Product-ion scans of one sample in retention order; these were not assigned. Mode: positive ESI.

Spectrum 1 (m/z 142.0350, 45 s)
质荷比	相对强度 %
68.9826	7.8
72.9376	3.1
82.0142	8.0
84.9600	10.9
86.9931	18.1
100.0246	51.6
101.0253	3.0
102.9705	2.8
105.0035	44.6
106.0042	2.7
110.0089	8.6
110.0714	3.5
113.9638	7.4
118.0350	27.7
119.0191	12.8
123.0139	13.2
128.0193	100.0
129.0202	6.1
131.9742	3.8
137.0294	4.9

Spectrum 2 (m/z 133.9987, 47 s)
质荷比	相对强度 %
68.9827	31.5
69.9834	6.8
70.9802	2.9
84.9601	6.9
86.9931	61.1
87.9938	14.9
88.9907	7.0
91.0244	4.9
101.0087	4.4
105.0035	100.0
106.0043	23.0
107.0011	10.1
109.0348	2.3
119.0191	45.9
120.0198	11.3
121.0166	5.7
123.0140	19.1
124.0147	4.8
133.9992	2.3

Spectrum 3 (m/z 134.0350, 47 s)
质荷比	相对强度 %
68.9827	27.4
69.9834	5.5
70.9802	2.6
84.9601	5.4
86.9931	56.4
87.9938	13.0
88.9907	5.9
91.0244	5.7
101.0086	4.9
105.0036	100.0
106.0043	22.2
107.0011	11.0
109.0349	2.6
119.0191	46.8
120.0199	10.6
121.0165	4.4
123.0140	20.3
124.0148	4.8
125.0114	2.3

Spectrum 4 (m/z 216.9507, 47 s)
质荷比	相对强度 %
70.0656	4.5
84.0812	40.2
84.9601	100.0
85.0845	2.4
102.9706	22.1
105.0034	4.9
120.9810	8.5
129.1022	7.3
135.9999	4.3
136.9967	2.3
154.0106	4.3
155.0073	2.4
163.9946	6.6
164.9914	6.3
174.9763	2.4
175.1191	5.2
183.9644	2.1
184.9599	3.6
188.9554	9.9
190.9888	8.4
191.9897	33.5
192.9864	49.6
193.9869	3.8
198.9400	6.3
201.9740	10.5
202.9705	20.1
206.9665	20.6
216.9508	67.6

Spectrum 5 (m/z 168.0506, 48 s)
质荷比	相对强度 %
84.0812	7.4
84.9602	2.1
86.9930	3.0
105.0036	7.2
117.0398	22.0
121.0166	2.2
123.0141	2.4
127.0238	4.0
128.0192	9.3
135.0502	21.5
145.0346	100.0
146.0374	7.6
153.0063	2.3
159.0505	2.6
163.0451	38.8
164.0467	3.4
168.0504	2.4

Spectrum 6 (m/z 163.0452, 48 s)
质荷比	相对强度 %
55.9350	2.1
70.0656	2.6
84.0812	3.7
84.9601	100.0
90.9481	2.0
102.9706	21.3
105.0036	4.2
105.9350	5.2
107.0010	6.1
117.0397	9.9
120.9811	6.6
121.0164	2.9
121.0346	2.2
123.9457	5.7
125.0114	2.7
127.0241	2.7
130.0165	2.1
131.0195	3.5
135.0506	8.1
145.0347	61.0
146.0361	3.7
149.0119	3.5
149.0299	4.5
163.0453	22.1

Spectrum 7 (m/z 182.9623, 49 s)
质荷比	相对强度 %
84.0813	4.9
84.9601	4.5
105.0034	4.0
105.0337	3.5
108.9635	2.3
116.9884	3.0
134.9989	46.8
135.9996	6.3
144.9831	5.6
153.0095	46.4
154.0102	5.8
154.9673	3.8
162.9938	100.0
163.9946	14.4
172.9781	20.6
173.9790	3.1
181.0047	2.8
182.9632	3.5

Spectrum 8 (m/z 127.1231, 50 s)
质荷比	相对强度 %
59.0496	2.2
66.0937	5.2
66.0976	4.0
68.9826	37.9
82.0142	17.1
84.0813	13.5
86.9931	63.8
99.0294	8.2
100.0246	73.8
105.0035	97.3
110.0089	9.7
117.0398	100.0
118.0345	25.8
118.0412	4.7
123.0140	19.6

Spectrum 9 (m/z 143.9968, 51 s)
质荷比	相对强度 %
68.9827	6.9
70.9802	4.3
84.0118	4.1
84.0812	9.5
84.9601	98.3
86.9931	16.3
87.9936	5.7
88.9907	10.0
99.0294	6.5
101.0254	14.2
102.0222	28.4
102.9705	19.3
105.0035	31.1
106.0044	13.4
107.0011	22.2
112.0063	5.3
117.0398	100.0
119.0361	7.5
120.0199	3.8
120.0325	14.8
120.9809	5.2
121.0165	6.2
123.0139	7.3
125.0116	5.7
127.0240	6.8
129.0204	26.8
130.0167	51.6
135.0502	87.4

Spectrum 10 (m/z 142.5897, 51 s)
质荷比	相对强度 %
68.9827	13.7
82.0142	12.0
84.0813	2.3
84.9601	30.3
86.9932	25.8
87.9939	2.1
100.0247	53.4
101.0254	5.6
102.9706	4.3
105.0036	43.6
106.0043	3.9
110.0090	10.4
110.0715	3.6
118.0351	23.2
119.0192	12.2
119.0354	2.3
123.0140	9.3
128.0194	100.0
129.0204	12.5
137.0295	3.7

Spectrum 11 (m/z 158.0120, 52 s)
质荷比	相对强度 %
68.9826	3.0
84.0812	2.7
84.9600	11.6
86.9930	16.6
87.9936	3.7
88.9905	2.8
102.0221	6.2
102.9705	3.2
105.0035	86.7
106.0041	21.0
107.0010	13.4
117.0397	38.1
119.0190	5.2
120.0324	3.7
123.0139	32.2
124.0147	8.6
125.0114	5.5
127.0238	4.0
128.0192	2.6
129.0203	6.4
130.0167	17.5
131.0552	2.9
135.0501	33.6
145.0345	100.0
147.0138	6.5
147.0303	2.2
148.0273	5.2
149.0658	3.9

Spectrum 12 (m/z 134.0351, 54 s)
质荷比	相对强度 %
68.9826	19.6
69.9833	4.3
70.9802	2.1
84.9601	5.9
86.9931	47.2
87.9937	9.8
88.9906	5.4
91.0243	5.3
101.0086	3.9
105.0035	100.0
106.0042	22.5
107.0010	10.9
109.0347	2.7
119.0190	43.2
120.0199	10.2
121.0164	4.6
123.0139	25.6
124.0147	5.7
125.0111	2.7

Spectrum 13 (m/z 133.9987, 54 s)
质荷比	相对强度 %
68.9827	26.1
69.9834	5.3
70.9803	3.0
84.9601	7.5
86.9931	54.1
87.9938	12.1
88.9906	6.1
91.0244	5.7
101.0086	4.3
105.0035	100.0
106.0043	21.1
107.0011	12.1
109.0349	2.7
119.0191	44.5
120.0199	11.3
121.0166	4.9
123.0139	21.2
124.0148	5.4
125.0112	2.5

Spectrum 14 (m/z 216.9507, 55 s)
质荷比	相对强度 %
84.0812	14.5
84.9601	100.0
102.9705	20.6
105.0033	2.5
120.9808	6.6
129.1021	5.0
135.9994	2.4
147.1125	2.3
163.9943	5.2
164.9916	4.5
178.9714	2.7
184.9611	3.2
188.9557	9.3
190.9879	5.0
191.9895	23.2
192.9862	33.8
193.9873	3.6
198.9398	5.5
201.9738	7.4
202.9707	13.2
206.9662	22.8
216.9506	70.1

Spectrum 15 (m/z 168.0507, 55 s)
质荷比	相对强度 %
60.0449	2.2
84.0447	2.5
84.0811	7.2
84.9600	3.1
86.9935	2.7
100.0247	2.1
105.0035	8.1
107.0008	2.2
117.0398	25.1
123.0136	3.1
127.0234	4.4
128.0192	10.3
129.1024	2.8
135.0502	23.4
145.0345	100.0
146.0376	5.1
159.0501	2.7
163.0451	42.2
164.0460	3.7
168.0501	2.6

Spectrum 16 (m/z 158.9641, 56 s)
质荷比	相对强度 %
68.9829	2.1
84.9601	2.2
86.9930	5.8
90.9770	78.0
99.0297	2.0
105.0035	11.2
106.0044	4.0
107.0011	7.6
117.0398	34.9
123.0138	3.3
125.0114	2.4
127.0242	4.3
128.0192	2.5
131.0555	2.2
135.0503	33.0
145.0346	100.0
146.0364	5.0
149.0659	3.2

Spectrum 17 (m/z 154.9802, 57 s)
质荷比	相对强度 %
100.0246	6.6
105.0035	6.5
110.0714	100.0
118.0349	4.3
128.0192	22.0
146.0297	6.1

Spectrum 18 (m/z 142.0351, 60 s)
质荷比	相对强度 %
68.9827	3.8
72.9376	2.2
82.0142	5.2
84.9601	12.5
86.9932	13.7
100.0247	54.2
101.0253	2.9
102.9706	3.3
105.0036	50.0
106.0042	4.1
110.0089	6.6
113.9638	4.2
118.0351	34.2
119.0192	12.6
123.0140	18.4
128.0193	100.0
129.0204	7.3
131.9742	3.4
137.0297	5.2

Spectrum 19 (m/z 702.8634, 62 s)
质荷比	相对强度 %
90.9770	14.2
158.9641	22.9
226.9515	100.0
294.9390	6.4
362.9261	23.9
430.9138	8.7

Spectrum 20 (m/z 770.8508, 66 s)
质荷比	相对强度 %
90.9770	15.0
158.9641	21.3
226.9515	100.0
294.9391	6.0
362.9263	30.9
430.9138	19.7

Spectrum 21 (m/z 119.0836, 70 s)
质荷比	相对强度 %
58.0657	90.7
59.0735	100.0
64.9958	8.0
64.9994	58.1

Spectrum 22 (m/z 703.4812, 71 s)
质荷比	相对强度 %
118.0863	24.7
235.1650	100.0
236.1684	4.2
352.2440	17.1

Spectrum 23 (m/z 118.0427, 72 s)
质荷比	相对强度 %
58.0658	85.9
59.0736	100.0
65.7844	25.1

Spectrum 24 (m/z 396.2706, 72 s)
质荷比	相对强度 %
118.0864	10.1
162.1125	100.0
163.1162	4.3
279.1915	14.4

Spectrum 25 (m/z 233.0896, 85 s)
质荷比	相对强度 %
122.0601	2.7
140.0705	6.3
152.0705	6.0
156.0654	2.1
164.0704	3.4
168.0654	9.3
180.0654	2.9
182.0811	6.2
186.0759	94.9
187.0838	2.4
188.0916	2.2
200.0916	100.0
201.0950	3.6
216.0865	3.1
217.0944	4.4

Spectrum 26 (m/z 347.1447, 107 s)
质荷比	相对强度 %
65.9080	7.1
132.1020	1.7
136.0618	58.3
144.0657	2.5
186.1007	1.7
187.1438	1.3
227.1021	1.7
244.1415	1.7
252.9993	2.8
267.0115	1.3
288.1303	1.8
303.1182	18.8
347.1447	100.0

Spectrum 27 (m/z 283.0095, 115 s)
质荷比	相对强度 %
84.0311	2.4
152.0565	22.6
203.0529	100.0
204.0575	3.9

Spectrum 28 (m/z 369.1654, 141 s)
质荷比	相对强度 %
66.8248	16.1
105.0701	79.7
106.0725	4.0
122.0965	100.0
203.3722	4.1

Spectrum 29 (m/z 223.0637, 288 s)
质荷比	相对强度 %
58.0658	14.2
114.8662	7.2
149.0235	100.0
165.0545	12.0
177.0540	33.6
178.1246	6.1
194.1614	7.2
223.0632	63.1

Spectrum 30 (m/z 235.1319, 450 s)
质荷比	相对强度 %
60.0561	3.7
70.0656	3.3
75.9808	3.1
86.0969	3.9
112.0875	2.6
113.9639	9.3
116.0702	4.1
119.1501	2.8
120.0809	100.0
121.0843	6.7
131.9737	6.3
175.1195	16.1

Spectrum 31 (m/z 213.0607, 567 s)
质荷比	相对强度 %
55.9350	11.0
67.0596	6.2
68.9825	3.0
69.0702	3.9
72.9375	4.7
81.0702	4.0
86.9931	15.4
88.0761	2.7
105.0036	100.0
106.0044	7.7
123.0140	41.4
124.0148	2.2
128.0186	3.6
149.0957	2.1
155.9877	2.9
165.9711	7.0
183.9818	4.5
185.0659	2.9
199.0045	2.8
213.0612	9.3

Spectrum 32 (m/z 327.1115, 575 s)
质荷比	相对强度 %
70.0655	2.2
72.0812	3.1
86.0967	9.8
110.0713	2.5
120.0814	2.4
183.0328	20.2
201.0434	100.0
202.0474	4.6
219.0540	35.6
220.0577	2.0
309.0999	14.0
310.1017	2.3
327.1108	21.6

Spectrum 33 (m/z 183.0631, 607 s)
质荷比	相对强度 %
55.9350	3.4
56.9189	4.1
71.0862	3.7
72.9375	11.6
81.0704	3.4
90.9484	8.7
95.0857	9.3
105.0338	100.0
105.9347	4.5
113.9638	57.5
123.9456	7.2
131.9743	40.3
137.0963	4.1
141.9588	16.8
148.9780	4.2
149.9612	5.1
159.9689	33.6
183.0644	7.2

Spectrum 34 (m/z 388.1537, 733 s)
质荷比	相对强度 %
56.0201	2.2
60.0451	2.1
70.0654	2.7
86.0968	10.1
109.0758	2.8
115.1050	2.6
120.0812	3.9
126.1029	2.8
143.0274	73.5
144.0305	2.6
152.0278	2.5
170.0917	16.8
216.0438	100.0
217.0470	3.9
225.9836	3.1
277.0916	2.8
282.7115	2.4
324.1922	3.3

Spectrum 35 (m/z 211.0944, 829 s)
质荷比	相对强度 %
84.9602	40.2
105.0336	100.0
109.1013	47.9
116.9623	37.8
123.0807	38.5
138.0651	97.7
149.1187	40.5
191.0769	68.4

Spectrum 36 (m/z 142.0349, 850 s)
质荷比	相对强度 %
55.0548	3.1
55.9350	6.5
56.9428	21.7
69.0702	3.5
72.9376	57.8
81.0702	4.1
83.0859	3.8
84.9601	25.3
86.9931	3.4
90.9480	33.5
95.0857	4.2
97.1014	3.2
100.0246	11.4
102.9706	8.2
105.0035	12.5
108.9583	9.9
113.0189	8.7
113.9638	100.0
118.0350	9.2
119.0191	2.8
120.9808	3.1
123.0139	5.1
125.9614	2.7
127.0347	2.1
128.0193	27.3
131.9743	77.2
136.9530	3.5

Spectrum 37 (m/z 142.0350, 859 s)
质荷比	相对强度 %
55.0548	3.0
55.9349	4.6
56.9429	22.7
66.9309	4.9
69.0704	3.5
72.9376	57.8
74.9533	2.4
81.0701	3.3
83.0858	3.7
84.9601	25.3
86.9931	2.4
90.9481	37.3
95.0856	3.1
100.0247	12.0
102.9706	7.5
105.0036	12.4
108.9585	11.2
110.0091	2.4
113.0193	9.1
113.9639	100.0
118.0350	6.9
119.0191	2.3
120.9808	3.2
123.0139	5.6
127.0346	2.6
128.0193	23.6
131.9743	79.0
136.9535	3.3

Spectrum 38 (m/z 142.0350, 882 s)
质荷比	相对强度 %
55.0549	2.8
55.9351	4.2
56.9428	19.5
67.0547	2.6
69.0704	4.9
72.9376	50.5
81.0703	4.8
83.0859	4.6
84.9601	35.2
86.9931	4.1
90.9481	32.0
95.0860	3.6
97.1014	3.4
99.0035	2.6
100.0247	12.9
102.9705	9.2
105.0036	12.2
108.9587	12.3
110.0091	2.9
113.0193	9.2
113.9639	100.0
118.0351	6.3
120.9810	4.8
123.0141	4.5
127.0347	3.3
128.0193	28.0
131.9743	76.1
136.9532	3.2

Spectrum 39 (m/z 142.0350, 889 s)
质荷比	相对强度 %
55.0548	2.7
55.9349	5.1
56.9429	19.4
69.0703	3.2
72.9376	49.9
81.0702	3.6
83.0858	3.1
84.9602	18.5
86.9931	4.1
90.9481	33.3
95.0856	3.9
97.1014	3.7
99.0033	2.9
100.0246	14.0
102.9704	6.4
105.0036	13.1
108.9586	11.4
110.0089	2.4
113.0192	10.6
113.9639	100.0
118.0352	9.0
119.0193	3.8
120.9808	3.4
123.0139	5.2
127.0350	5.3
128.0193	29.8
131.9743	71.5
136.9530	2.3

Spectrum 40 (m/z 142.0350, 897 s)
质荷比	相对强度 %
55.0547	3.6
55.9351	5.8
56.9428	23.1
69.0704	3.2
72.9376	58.1
81.0704	3.2
83.0860	2.5
84.9602	26.5
86.9930	4.6
90.9480	37.6
95.0857	2.6
100.0246	17.3
102.9707	6.5
105.0036	16.1
108.9587	11.5
113.0190	10.7
113.9639	100.0
118.0350	9.9
118.9427	2.3
119.0191	3.2
120.9809	4.7
123.0138	4.1
125.9609	2.7
127.0348	4.5
128.0193	30.8
131.9743	75.5
136.9532	3.9
137.0296	2.6

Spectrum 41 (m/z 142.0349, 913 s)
质荷比	相对强度 %
55.0547	4.8
55.9350	4.4
56.9429	17.3
69.0702	3.7
72.9376	51.9
81.0703	4.0
83.0860	4.6
84.9601	30.1
86.9931	5.7
90.9481	33.7
95.0858	3.1
97.1014	2.7
99.0033	2.2
100.0247	15.8
102.9706	8.7
105.0036	15.5
108.9586	9.9
110.0093	2.5
113.0191	11.5
113.9639	100.0
118.0350	8.1
119.0189	4.1
120.9810	3.2
123.0141	5.5
127.0347	2.5
128.0194	27.8
131.9743	70.1
136.9532	3.3

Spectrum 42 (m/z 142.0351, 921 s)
质荷比	相对强度 %
55.0549	4.8
55.9351	4.1
56.9429	24.0
69.0704	4.9
72.9376	53.1
81.0702	4.2
83.0859	3.8
84.9602	24.3
86.9930	3.6
90.9481	35.7
95.0860	3.2
97.1018	3.2
99.0038	3.2
100.0246	19.2
102.9706	7.7
105.0035	16.8
108.9586	11.4
110.0089	2.9
113.0193	11.8
113.9639	100.0
118.0351	11.8
119.0193	4.0
120.9810	5.1
123.0141	7.1
127.0345	3.6
128.0193	36.2
131.9743	84.0
136.9533	3.7

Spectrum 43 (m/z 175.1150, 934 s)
质荷比	相对强度 %
56.9652	5.4
79.0213	7.4
81.0702	7.2
84.9601	62.7
92.0982	3.8
93.0369	100.0
95.0161	12.8
101.0760	4.4
102.9703	14.6
107.0521	6.6
109.0317	8.5
113.9636	4.5
114.9566	16.5
115.9643	13.3
116.9724	20.5
117.9799	31.6
120.9809	11.6
132.0803	7.2
132.9672	19.8
133.9747	7.7
161.0125	4.7
161.0995	14.1
161.9697	11.8
165.0423	4.0
175.1143	62.0

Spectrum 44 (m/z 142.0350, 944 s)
质荷比	相对强度 %
55.0548	4.0
55.9351	3.2
56.9429	18.3
69.0703	3.7
72.9376	46.3
74.9532	2.1
81.0703	3.5
83.0859	3.5
84.9601	24.1
86.9932	3.8
90.9481	32.9
97.1016	2.2
100.0247	12.1
102.9705	7.7
105.0036	14.6
108.9585	9.5
113.0192	9.5
113.9639	100.0
118.0351	7.6
119.0191	3.1
120.9807	2.4
123.0141	4.4
127.0348	3.7
128.0194	28.8
131.9743	75.9
136.9531	3.3

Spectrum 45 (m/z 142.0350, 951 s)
质荷比	相对强度 %
55.0548	4.0
55.9350	4.2
56.9429	20.7
69.0703	2.8
72.9376	53.2
81.0703	3.0
83.0858	3.6
84.9601	27.6
86.9931	3.9
90.9481	32.1
95.0857	2.2
97.1012	2.7
99.0037	2.2
100.0247	14.1
102.9707	8.4
105.0036	13.9
108.9586	11.3
113.0191	9.7
113.9639	100.0
118.0353	8.8
119.0187	3.0
120.9809	3.7
123.0138	6.8
124.9531	2.3
127.0343	4.1
128.0194	28.4
131.9743	71.2
136.9530	2.5

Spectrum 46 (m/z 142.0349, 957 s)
质荷比	相对强度 %
55.0548	3.4
55.9350	3.9
56.9428	21.4
69.0704	3.6
72.9376	50.5
81.0702	2.3
83.0859	3.5
84.9601	25.3
86.9930	4.5
90.9480	32.6
95.0859	2.1
97.1015	2.7
99.0036	2.8
100.0245	16.5
102.9705	6.1
105.0035	16.4
108.9585	11.4
113.0191	11.1
113.9638	100.0
118.0352	9.9
119.0190	4.2
120.9808	3.0
123.0141	5.2
127.0341	4.6
128.0193	29.3
131.9742	69.1
136.9531	3.9
137.0290	2.2

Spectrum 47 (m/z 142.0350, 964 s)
质荷比	相对强度 %
55.0548	2.9
55.9350	5.0
56.9428	21.1
69.0703	4.0
72.9376	50.8
81.0702	3.5
83.0859	3.5
84.9601	32.6
86.9933	4.9
90.9481	34.5
95.0858	2.6
97.1013	3.2
100.0247	17.0
102.9704	8.4
105.0036	14.6
108.9584	10.5
110.0093	3.4
113.0191	11.1
113.9639	100.0
114.9661	2.7
118.0350	9.3
119.0192	3.1
120.9811	5.0
123.0143	5.3
125.9610	3.0
127.0347	4.1
128.0193	35.4
131.9743	70.8

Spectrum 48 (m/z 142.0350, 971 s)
质荷比	相对强度 %
55.0548	3.7
55.9350	4.6
56.9429	19.8
69.0703	3.6
72.9376	52.7
81.0702	3.3
83.0858	3.4
84.9601	36.7
86.9932	3.1
90.9481	33.7
95.0861	2.1
100.0246	16.0
102.9707	11.1
105.0036	18.8
108.9586	10.0
110.0093	2.3
113.0192	11.8
113.9639	100.0
118.0350	8.9
119.0190	3.7
120.9806	5.5
123.0139	6.2
123.1168	2.0
124.9530	2.1
127.0346	3.5
128.0194	30.6
131.9743	69.8
136.9531	3.9

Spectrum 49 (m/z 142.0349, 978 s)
质荷比	相对强度 %
55.0548	3.6
55.9350	3.9
56.9428	20.4
69.0704	3.6
72.9376	54.7
81.0702	4.0
83.0858	3.9
84.9601	29.1
86.9931	5.9
90.9481	33.8
95.0855	3.7
99.0034	3.1
100.0246	17.9
102.9706	10.6
105.0035	19.2
108.9585	11.6
110.0089	2.7
113.0191	9.7
113.9639	100.0
118.0351	11.1
119.0190	5.0
120.9808	4.7
123.0137	8.6
127.0347	4.6
128.0193	35.8
131.9743	74.6
136.9531	3.3
137.0293	2.8

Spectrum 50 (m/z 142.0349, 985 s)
质荷比	相对强度 %
55.0548	3.5
55.9350	2.8
56.9429	20.2
68.9828	2.7
69.0703	4.0
72.9376	52.1
81.0703	3.2
83.0859	3.2
84.9600	26.0
86.9931	6.1
90.9480	32.8
99.0035	2.6
100.0246	18.4
102.9705	8.2
105.0035	18.5
108.9584	10.2
110.0090	3.1
113.0191	11.4
113.9638	100.0
118.0350	10.8
118.9427	2.6
119.0191	4.5
120.9809	3.7
123.0138	5.8
127.0347	5.0
128.0193	41.2
131.9742	77.0
136.9528	2.8

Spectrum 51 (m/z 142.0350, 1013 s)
质荷比	相对强度 %
55.0548	3.3
55.9350	4.9
56.9428	18.8
69.0704	3.4
72.9376	53.1
81.0703	3.3
83.0860	3.3
84.9601	35.6
86.9930	6.0
90.9481	33.2
95.0858	3.8
99.0037	2.8
100.0247	21.7
102.9704	8.4
105.0036	19.6
108.9586	10.8
110.0090	3.0
113.0190	11.0
113.9639	100.0
118.0351	12.1
119.0191	4.4
120.9811	4.6
123.0140	7.3
127.0347	4.6
128.0193	40.0
129.0206	3.2
131.9743	74.1
136.9535	4.2

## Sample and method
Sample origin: Pavona decussata
Instrument: ThermoTM Q-ExactiveTM mass spectrometer
Preparation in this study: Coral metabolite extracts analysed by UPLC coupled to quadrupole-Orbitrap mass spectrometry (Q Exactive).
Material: coral
Title: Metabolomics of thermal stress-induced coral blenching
